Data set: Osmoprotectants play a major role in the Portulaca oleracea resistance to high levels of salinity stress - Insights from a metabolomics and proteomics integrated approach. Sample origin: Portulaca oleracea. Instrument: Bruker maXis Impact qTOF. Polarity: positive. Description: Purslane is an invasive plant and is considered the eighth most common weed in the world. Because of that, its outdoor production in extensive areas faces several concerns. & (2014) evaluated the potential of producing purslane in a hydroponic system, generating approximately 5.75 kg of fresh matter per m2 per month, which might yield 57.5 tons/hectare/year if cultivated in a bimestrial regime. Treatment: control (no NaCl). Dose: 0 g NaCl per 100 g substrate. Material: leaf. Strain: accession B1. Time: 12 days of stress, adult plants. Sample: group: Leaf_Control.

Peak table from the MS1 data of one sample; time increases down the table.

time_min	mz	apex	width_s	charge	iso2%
15.84	403.2	1.5e3	5	-	-
15.84	239.1	1.4e3	5	-	-
15.85	702.5	2.8e3	19	-	-
15.85	505.4	1.5e3	8	-	-
15.86	393.3	1.9e3	4	-	-
15.86	371.2	1.8e3	6	-	-
15.86	323.1	1.4e3	3	-	-
15.86	746.6	1.3e3	4	-	-
15.87	427.2	2.0e3	4	-	-
15.88	508.4	1.8e3	7	-	-
15.88	109.5	1.8e3	12	-	-
15.88	752.0	1.5e3	3	-	-
15.88	370.3	2.4e3	5	-	-
15.89	637.3	2.4e3	3	-	-
15.89	636.0	1.7e3	2	-	-
15.89	268.3	1.5e3	3	-	-
15.89	510.3	1.5e3	5	-	-
15.89	663.5	2.6e3	21	-	-
15.91	620.4	1.5e3	13	-	-
15.92	488.4	2.7e3	2	-	-
15.92	679.4	1.6e3	6	-	-
15.93	628.2	1.6e3	5	-	-
15.93	547.4	1.4e3	3	-	-
15.93	134.0	1.7e3	4	-	-
15.93	147.0	1.2e3	3	-	-
15.94	591.4	2.6e3	28	-	-
15.94	485.9	1.8e3	7	-	-
15.94	393.3	1.7e3	2	-	-
15.95	385.3	3.0e3	6	-	-
15.95	283.2	1.2e3	2	-	-
15.95	378.3	2.9e3	20	-	-
15.95	488.4	2.3e3	4	-	-
15.96	503.3	2.9e3	20	-	-
15.96	371.3	2.9e3	7	-	-
15.96	142.0	1.1e3	3	-	-
15.96	465.4	2.0e3	25	-	-
15.96	81.0	1.7e3	3	-	-
15.96	628.5	1.3e3	4	-	-
15.97	334.3	1.5e3	4	-	-
15.97	686.5	1.3e3	2	-	-
15.97	245.1	1.1e3	5	-	-
15.98	162.0	1.7e3	16	-	-
15.98	488.4	3.0e3	12	-	-
15.98	459.3	2.4e3	24	-	-
15.99	577.9	2.3e3	14	-	-
15.99	245.2	3.1e3	4	-	-
15.99	723.0	2.0e3	36	-	-
15.99	590.4	1.8e3	9	-	-
15.99	679.4	1.5e3	2	-	-
16.00	256.3	2.5e3	37	-	-
16.00	393.3	1.9e3	5	-	-
16.00	647.4	1.6e3	5	-	-
16.01	394.4	3.1e3	20	-	-
16.01	725.0	2.7e3	50	-	-
16.01	459.3	2.4e3	24	-	-
16.01	469.3	1.5e3	3	-	-
16.01	238.1	1.1e3	3	-	-
16.01	603.4	2.5e3	5	-	-
16.02	751.5	2.4e3	49	-	-
16.03	619.4	2.7e3	8	-	-
16.03	554.4	3.1e3	5	-	-
16.03	559.4	2.6e3	5	-	-
16.03	160.0	1.7e3	10	-	-
16.04	256.3	2.1e3	2	-	-
16.04	700.6	1.7e3	3	-	-
16.04	510.4	1.4e3	3	-	-
16.04	383.3	1.3e3	4	-	-
16.04	580.4	2.6e3	18	-	-
16.04	515.4	2.2e3	5	-	-
16.04	147.0	1.5e3	7	-	-
16.04	98.5	1.5e3	3	-	-
16.04	582.4	1.5e3	11	-	-
16.05	663.5	1.6e3	7	-	-
16.05	415.3	2.5e3	24	-	-
16.05	439.4	2.2e3	24	-	-
16.06	144.0	2.1e3	21	-	-
16.06	584.5	1.5e3	8	-	-
16.06	613.5	2.4e3	12	-	-
16.06	150.1	2.1e3	34	-	-
16.07	239.1	2.4e3	17	-	-
16.07	339.3	1.6e3	3	-	-
16.08	393.3	2.3e3	4	-	-
16.08	385.3	2.1e3	5	-	-
16.08	540.4	1.9e3	9	-	-
16.09	427.2	1.7e3	3	-	-
16.09	656.5	1.6e3	8	-	-
16.10	587.9	1.4e3	3	-	-
16.11	696.5	2.5e3	51	-	-
16.11	576.4	1.8e3	8	-	-
16.11	283.2	1.6e3	8	-	-
16.11	577.4	3.0e3	19	-	-
16.11	725.5	2.4e3	52	-	-
16.12	144.0	1.6e3	9	-	-
16.13	91.0	1.2e3	3	-	-
16.13	339.3	2.2e3	13	-	-
16.13	617.5	1.2e3	2	-	-
16.14	256.3	2.7e3	15	-	-
16.14	523.6	1.5e3	5	-	-
16.14	635.4	1.1e3	4	-	-
16.15	612.5	2.1e3	5	-	-
16.15	694.0	2.0e3	53	-	-
16.15	422.4	1.3e3	3	-	-
16.16	469.3	2.1e3	4	-	-
16.16	393.3	1.9e3	5	-	-
16.16	752.0	1.7e3	5	-	-
16.16	501.4	1.7e3	6	-	-
16.16	257.3	1.7e3	5	-	-
16.16	162.0	1.6e3	3	-	-
16.17	383.3	1.4e3	6	-	-
16.18	96.0	2.4e3	70	-	-
16.18	568.5	1.5e3	7	-	-
16.19	429.3	1.2e3	2	-	-
16.20	134.0	1.8e3	14	-	-
16.20	109.5	1.4e3	4	-	-
16.21	385.2	1.5e3	10	-	-
16.21	339.3	1.3e3	4	-	-
16.21	594.9	1.5e3	4	-	-
16.21	401.2	1.2e3	2	-	-
16.22	250.2	2.2e3	88	-	-
16.23	394.3	1.8e3	3	-	-
16.23	452.4	1.5e3	3	-	-
16.24	441.3	2.2e3	6	-	-
16.24	301.1	2.1e3	30	-	-
16.24	547.4	1.1e3	3	-	-
16.25	523.6	1.6e3	2	-	-
16.25	91.0	1.8e3	25	-	-
16.25	485.4	1.2e3	7	-	-
16.26	98.5	1.3e3	2	-	-
16.26	441.4	1.8e3	5	-	-
16.26	408.3	1.7e3	2	-	-
16.26	385.3	1.7e3	5	-	-
16.27	551.6	1.8e3	9	-	-
16.27	415.3	1.6e3	5	-	-
16.27	571.5	1.5e3	3	-	-
16.28	426.3	1.8e3	3	-	-
16.28	283.2	1.7e3	3	-	-
16.28	297.2	1.5e3	3	-	-
16.29	483.4	1.7e3	5	-	-
16.29	160.0	1.6e3	17	-	-
16.29	151.1	1.5e3	6	-	-
16.30	319.3	1.5e3	5	-	-
16.30	723.0	1.6e3	4	-	-
16.31	385.3	1.9e3	7	-	-
16.31	159.0	1.4e3	2	-	-
16.31	284.3	2.8e3	51	-	-
16.31	393.3	2.2e3	7	-	-
16.32	459.3	1.7e3	2	-	-
16.32	429.3	1.5e3	8	-	-
16.33	356.3	2.4e3	9	-	-
16.34	144.0	1.8e3	12	-	-
16.34	304.3	2.1e3	6	-	-
16.34	367.1	1.4e3	2	-	-
16.35	754.5	2.0e3	33	-	-
16.35	393.3	1.6e3	2	-	-
16.35	494.6	1.4e3	3	-	-
16.36	305.1	1.8e3	9	-	-
16.36	327.2	1.2e3	2	-	-
16.36	247.2	3.1e3	6	-	-
16.36	194.1	2.9e3	8	-	-
16.36	305.2	2.2e3	2	-	-
16.36	100.1	1.5e3	5	-	-
16.38	147.0	1.6e3	10	-	-
16.38	81.0	1.3e3	2	-	-
16.40	256.3	2.6e3	3	-	-
16.40	339.3	1.4e3	4	-	-
16.40	289.1	1.4e3	3	-	-
16.40	162.0	2.1e3	13	-	-
16.40	98.5	1.3e3	4	-	-
16.40	723.0	1.1e3	2	-	-
16.41	752.0	1.6e3	16	-	-
16.42	256.3	2.5e3	3	-	-
16.42	325.3	1.4e3	7	-	-
16.44	98.0	1.6e3	8	-	-
16.46	150.1	1.9e3	12	-	-
16.47	684.6	1.9e3	13	-	-
16.47	413.3	1.5e3	3	-	-
16.48	398.3	3.2e3	13	-	-
16.48	283.3	1.9e3	7	-	-
16.48	429.2	2.8e3	9	-	-
16.48	353.3	2.4e3	14	-	-
16.48	279.2	1.8e3	4	-	-
16.49	167.0	1.4e3	3	-	-
16.50	375.3	3.0e3	17	-	-
16.51	333.3	1.3e3	2	-	-
16.51	162.0	1.7e3	7	-	-
16.51	113.1	1.6e3	2	-	-
16.51	289.1	1.4e3	4	-	-
16.53	413.3	1.9e3	2	-	-
16.53	391.3	1.7e3	7	-	-
16.53	429.3	1.1e3	3	-	-
16.54	640.5	1.7e3	15	-	-
16.54	457.3	2.4e3	22	-	-
16.54	754.0	2.1e3	73	-	-
16.54	150.1	1.5e3	4	-	-
16.54	614.5	1.3e3	5	-	-
16.55	551.6	1.5e3	3	-	-
16.55	780.6	1.3e3	5	-	-
16.56	575.1	1.4e3	2	-	-
16.56	606.4	1.2e3	3	-	-
16.58	458.4	1.5e3	8	-	-
